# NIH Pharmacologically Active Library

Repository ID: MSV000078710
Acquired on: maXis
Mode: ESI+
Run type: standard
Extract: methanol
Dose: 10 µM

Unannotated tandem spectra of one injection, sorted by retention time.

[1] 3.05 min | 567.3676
92.100 21
123.120 40
137.921 18
145.008 24
145.042 17
164.912 20
199.832 14
202.106 100
203.112 21
228.120 17
297.081 40
300.884 24
327.230 15
331.049 15
367.255 19
379.888 28
470.808 24
481.994 24
485.274 30
486.271 26
512.322 18
564.757 16

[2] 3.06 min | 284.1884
86.885 12
93.073 12
94.047 12
95.086 20
102.092 15
123.117 40
123.136 15
124.122 14
126.055 12
140.141 14
143.091 30
145.052 100
146.060 15
156.103 21
201.959 14
202.107 87
203.110 18
216.931 13
228.126 31
242.210 16
245.166 13
250.911 14

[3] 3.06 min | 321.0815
102.045 8
115.915 8
120.078 9
123.111 11
144.120 11
166.062 8
167.074 65
168.079 18
181.084 16
193.086 14
194.098 16
201.047 9
222.115 8
239.850 8
245.987 19
246.988 8
272.005 10
274.022 59
275.023 14
275.971 8
276.021 100
277.025 13

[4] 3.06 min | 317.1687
73.988 10
78.987 11
95.905 14
99.047 10
101.010 15
118.065 10
123.846 11
130.129 12
143.097 14
158.091 10
167.070 42
168.070 14
168.087 11
188.048 36
237.108 11
244.077 30
245.987 18
261.104 10
274.022 100
275.024 20
276.020 13
280.070 11

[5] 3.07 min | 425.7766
102.089 20
123.115 23
133.146 27
143.095 24
145.039 20
150.043 21
181.952 22
197.084 20
202.107 100
232.276 26
284.175 33
285.184 21
285.697 26
305.197 19
314.216 25
332.960 19
365.145 22
367.255 22
385.240 27
385.748 20
423.253 20
425.771 20

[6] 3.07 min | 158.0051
106.995 36
115.055 66
117.059 59
128.067 66
140.047 100
143.076 54

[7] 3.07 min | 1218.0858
133.988 9
241.071 7
287.931 11
297.076 100
297.125 13
298.078 24
299.084 12
315.979 8
317.052 8
612.297 10
617.068 8
662.325 6
688.460 8
710.658 10
794.614 9
818.591 10
840.633 15
894.911 8
927.405 11
961.571 12
1063.535 9
1213.014 12

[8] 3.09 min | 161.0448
67.056 80
113.036 80
117.901 66
119.075 77
140.056 32
146.055 66
146.101 61
147.154 100
154.078 66
157.958 68

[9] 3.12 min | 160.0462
89.043 49
104.051 38
110.011 35
115.058 56
116.056 42
117.066 38
118.060 50
126.984 28
130.068 50
139.057 46
140.064 100
143.064 30
156.083 40
158.106 34

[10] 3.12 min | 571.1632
152.951 28
176.004 30
186.036 36
194.963 46
211.991 35
248.865 41
252.983 36
280.986 39
295.046 25
297.073 100
298.064 41
299.081 25
320.826 28
351.190 33
402.237 25
412.764 12
425.993 31
433.883 35
434.157 31
455.318 30
486.272 30
569.316 34

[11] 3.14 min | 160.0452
102.067 57
106.989 71
115.061 69
117.049 73
119.077 43
126.048 99
128.060 56
131.066 66
139.053 63
140.056 100
141.964 71
143.080 44
147.096 59
152.066 54
154.066 60
156.942 74

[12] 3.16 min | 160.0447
101.948 66
108.130 66
114.047 53
117.055 55
118.072 49
119.075 52
128.058 64
139.053 51
140.051 51
140.064 100
141.059 58
143.073 62
